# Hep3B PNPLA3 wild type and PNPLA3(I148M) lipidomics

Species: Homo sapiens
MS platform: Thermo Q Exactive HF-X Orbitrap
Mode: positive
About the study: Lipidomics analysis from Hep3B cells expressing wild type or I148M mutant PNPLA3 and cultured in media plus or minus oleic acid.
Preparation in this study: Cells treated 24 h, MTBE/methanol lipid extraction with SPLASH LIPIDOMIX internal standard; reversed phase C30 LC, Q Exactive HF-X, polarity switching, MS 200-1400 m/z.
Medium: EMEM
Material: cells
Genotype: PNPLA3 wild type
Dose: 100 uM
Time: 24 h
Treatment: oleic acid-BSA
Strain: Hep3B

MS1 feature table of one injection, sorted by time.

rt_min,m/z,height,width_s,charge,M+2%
11.06,752.5224,4.8e6,8,1,-
11.06,1423.0564,3.7e6,10,1,-
11.06,796.5818,2.4e6,15,-,-
11.06,884.6151,2.2e6,12,-,-
11.08,1564.1301,5.6e6,10,1,-
11.08,739.3999,3.5e6,10,-,-
11.08,789.0117,2.8e6,8,-,-
11.08,776.2070,2.6e6,11,-,-
11.08,1486.0800,2.0e6,7,-,-
11.09,732.9318,2.8e6,4,-,-
11.09,302.7901,1.9e6,21,-,-
11.09,760.6159,1.6e6,4,-,-
11.11,1422.0514,4.2e6,8,-,-
11.11,854.5751,3.9e6,7,1,-
11.11,1489.0973,2.1e6,10,-,-
11.12,732.1997,2.8e6,4,-,-
11.12,1513.1000,1.8e6,4,2,-
11.12,1536.0978,1.6e6,7,-,-
11.14,1493.1254,5.2e6,15,-,-
11.14,1590.1470,3.3e6,10,1,48
11.14,1569.0869,1.7e6,6,-,-
11.15,549.4873,4.0e6,17,1,-
11.15,862.5586,2.4e6,9,-,-
11.17,1448.0681,4.4e6,8,1,-
11.17,830.5669,4.4e6,10,1,-
11.17,732.9188,2.1e6,6,-,-
11.17,202.1427,1.3e6,12,-,-
11.18,736.5118,4.8e6,9,1,-
11.18,1595.1106,4.5e6,6,1,56
11.18,1621.1257,3.1e6,7,1,-
11.18,1616.1605,3.0e6,6,-,-
11.18,1594.1044,2.7e6,6,-,-
11.20,758.5044,6.8e6,22,-,-
11.20,651.5352,4.3e6,8,-,-
11.20,758.6731,3.8e6,22,-,-
11.20,202.1473,1.3e6,8,-,-
11.20,1618.1736,1.2e6,4,-,-
11.21,1576.0580,2.4e6,6,1,-
11.22,1548.1005,6.7e6,8,1,-
11.22,214.4570,4.2e6,25,-,-
11.22,1603.0786,3.9e6,10,1,63
11.22,764.7179,2.7e6,13,-,-
11.22,506.4934,2.7e6,6,-,-
11.22,719.5331,1.3e6,7,-,-
11.24,842.5683,4.2e6,8,1,-
11.24,302.7926,1.6e6,17,-,-
11.25,1456.0371,3.7e6,8,1,-
11.27,1430.0220,2.1e6,4,-,-
11.27,1617.1670,1.8e6,8,-,-
11.28,1574.1137,4.5e6,10,1,-
11.28,1502.0401,3.0e6,3,1,-
11.30,1519.1404,3.5e6,14,-,-
11.30,758.7196,1.6e6,9,-,-
11.31,930.6066,5.5e6,6,1,-
11.31,1627.0793,3.9e6,4,1,58
11.31,1528.0558,3.6e6,10,1,43
11.31,1619.1112,1.7e6,5,-,-
11.33,551.5033,7.2e6,5,1,-
11.33,788.5168,3.8e6,7,-,-
11.33,1645.1260,3.7e6,8,1,53
11.33,909.5456,3.3e6,8,-,-
11.33,778.5375,2.8e6,15,1,-
11.33,1650.0893,1.6e6,7,-,-
11.34,766.6205,5.1e6,7,-,-
11.34,1536.0829,1.5e6,6,-,-
11.36,1791.1478,3.5e6,5,1,108
11.36,341.3047,2.1e6,6,-,-
11.36,766.9258,1.3e6,5,-,-
11.36,758.9609,1.2e6,11,-,-
11.37,910.5499,1.6e6,10,-,-
11.38,760.3744,2.7e6,10,-,-
11.38,772.7765,2.6e6,8,-,-
11.40,1671.1435,1.1e6,4,-,-
11.40,761.3651,1.0e6,6,-,-
11.41,1515.0603,6.7e6,6,1,-
11.41,1483.0579,4.1e6,7,-,-
11.41,850.5587,2.1e6,10,-,-
11.41,1592.1599,1.4e6,12,-,-
11.43,1550.1171,7.3e6,9,1,48
11.43,653.5494,5.2e6,6,1,-
11.43,1507.0910,3.8e6,6,1,59
11.43,932.6147,1.6e6,11,-,-
11.43,1680.1166,1.5e6,7,-,-
11.43,313.2734,1.1e6,23,-,-
11.44,1554.0719,4.3e6,5,-,-
11.44,1558.0861,3.2e6,7,1,60
11.44,652.5380,1.8e6,9,-,-
11.44,1476.0924,1.2e6,14,-,-
11.46,764.7103,3.7e6,12,-,-
11.46,752.5026,3.6e6,11,-,-
11.46,771.5141,2.0e6,8,1,-
11.46,753.4925,1.8e6,18,-,-
11.46,765.7276,1.8e6,13,-,-
11.46,1481.0783,1.2e6,4,-,-
11.46,1537.0748,1.1e6,6,-,-
11.47,1542.1515,7.5e6,12,1,52
11.47,1534.1040,3.3e6,6,-,-
11.47,791.0470,2.9e6,14,-,-
11.47,1547.1020,1.8e6,7,-,-
11.47,779.1906,1.6e6,10,-,-
11.47,738.3828,1.4e6,11,-,-
11.47,726.7939,1.3e6,19,-,-
11.47,757.5573,1.2e6,14,-,-
11.47,1464.0994,9.6e5,6,-,-
11.47,1449.0696,8.5e5,6,-,-
11.49,778.2013,3.0e6,11,-,-
11.49,1576.1274,2.0e6,16,1,-
11.49,738.5050,1.7e6,7,-,-
11.49,810.5261,1.7e6,10,-,-
11.49,851.5612,1.1e6,10,-,-
11.49,1521.0899,7.2e5,4,1,-
11.50,1568.1654,3.7e6,13,1,26
11.50,723.5104,3.6e6,12,1,-
11.51,784.5005,4.1e6,14,1,-
11.51,1501.1021,4.0e6,13,1,-
11.51,1474.0857,3.0e6,14,1,-
11.51,786.5475,1.1e6,6,-,-
11.51,1593.1681,8.0e5,10,-,-
11.53,784.5171,3.6e6,12,-,-
11.53,731.6051,1.8e6,13,-,-
11.53,863.5629,1.2e6,5,-,-
11.53,1459.0554,1.0e6,9,-,-
11.53,816.5512,9.7e5,4,-,-
11.53,758.9468,7.2e5,6,-,-
11.55,880.5904,3.0e6,7,1,-
11.55,792.0634,1.4e6,10,-,-
11.55,1578.0798,1.1e6,6,1,-
11.55,1558.1029,7.6e5,14,-,-
11.55,607.3910,6.1e5,8,-,-
11.56,797.5296,2.7e6,12,1,-
11.56,828.6231,1.8e6,11,1,-
11.56,1588.0910,1.6e6,5,-,-
11.56,1596.1218,1.4e6,8,1,-
11.57,770.5696,4.6e6,15,1,-
11.57,1559.1193,1.4e6,8,1,-
11.57,736.6570,1.1e6,6,-,-
11.57,748.4915,1.1e6,9,-,-
11.57,1503.1128,9.7e5,4,-,-
11.57,1531.0729,8.5e5,7,-,-
11.59,1527.1199,4.3e6,8,1,-
11.59,834.5285,2.7e6,13,1,-
11.59,790.5806,1.9e6,13,-,-
11.59,1518.0832,1.6e6,4,-,-
11.59,656.5241,1.5e6,11,-,-
11.59,1504.0561,1.3e6,10,1,51
11.59,1578.0695,1.3e6,5,1,-
11.59,584.4728,1.2e6,15,-,-
11.59,1574.0679,1.0e6,6,1,-
11.59,657.5927,8.2e5,10,-,-
11.59,1549.1071,6.3e5,6,-,-
11.60,1554.0743,5.4e6,8,1,60
11.60,1484.0691,4.0e6,5,1,56
11.60,1625.0833,1.8e6,6,-,-
11.60,822.5406,1.6e6,15,-,-
11.60,1587.0878,1.4e6,7,-,-
11.60,564.5348,1.3e6,10,-,-
11.60,512.4153,8.6e5,13,-,-
11.60,1546.1006,7.3e5,11,-,-
11.60,850.4913,7.2e5,9,-,-
11.62,821.5876,3.4e6,11,-,-
11.62,765.5240,1.9e6,9,-,-
11.62,798.5916,1.6e6,12,-,-
11.62,846.6004,1.4e6,12,-,-
11.62,864.5722,1.2e6,13,-,-
11.62,745.6553,8.6e5,8,-,-
11.63,770.5086,1.0e6,9,-,-
11.65,1580.0848,1.5e6,14,1,-
11.65,860.5405,1.1e6,10,-,-
11.65,1651.0991,9.4e5,9,-,-
11.65,705.5257,8.4e5,9,-,-
11.66,820.5847,6.4e6,11,-,-
11.66,653.5497,2.8e6,8,1,-
11.66,728.5225,2.5e6,5,1,-
11.66,796.5247,1.2e6,23,-,-
11.66,668.6182,9.3e5,7,-,-
11.66,847.6029,8.5e5,7,-,-
11.66,831.5702,7.4e5,7,-,-
11.66,682.4855,6.0e5,7,-,-
11.68,1496.1485,1.8e6,6,-,-
11.68,861.6213,7.4e5,11,-,-
11.69,816.5739,5.8e6,5,1,17
11.69,799.5488,1.3e6,7,-,-
11.69,600.4679,1.1e6,55,-,-
11.69,861.5442,7.5e5,6,-,-
11.71,804.5528,4.6e6,8,1,-
11.71,718.6460,7.7e5,20,-,-
11.72,1512.1824,2.5e6,11,1,-
11.72,688.5198,7.1e5,14,-,-
11.74,774.5432,7.4e6,9,-,-
11.74,759.7013,2.7e6,11,-,-
11.74,690.5425,2.0e6,11,1,-
11.74,1485.1594,1.5e6,13,1,-
11.74,1504.1337,1.3e6,16,1,-
11.74,760.7147,1.2e6,16,-,-
11.74,1565.1427,1.0e6,8,-,-
11.74,1533.1547,7.3e5,7,-,-
11.75,751.6000,1.9e6,15,-,-
11.75,1473.1599,1.5e6,11,1,-
11.75,892.5891,1.1e6,4,-,-
11.75,798.6539,1.1e6,11,-,-
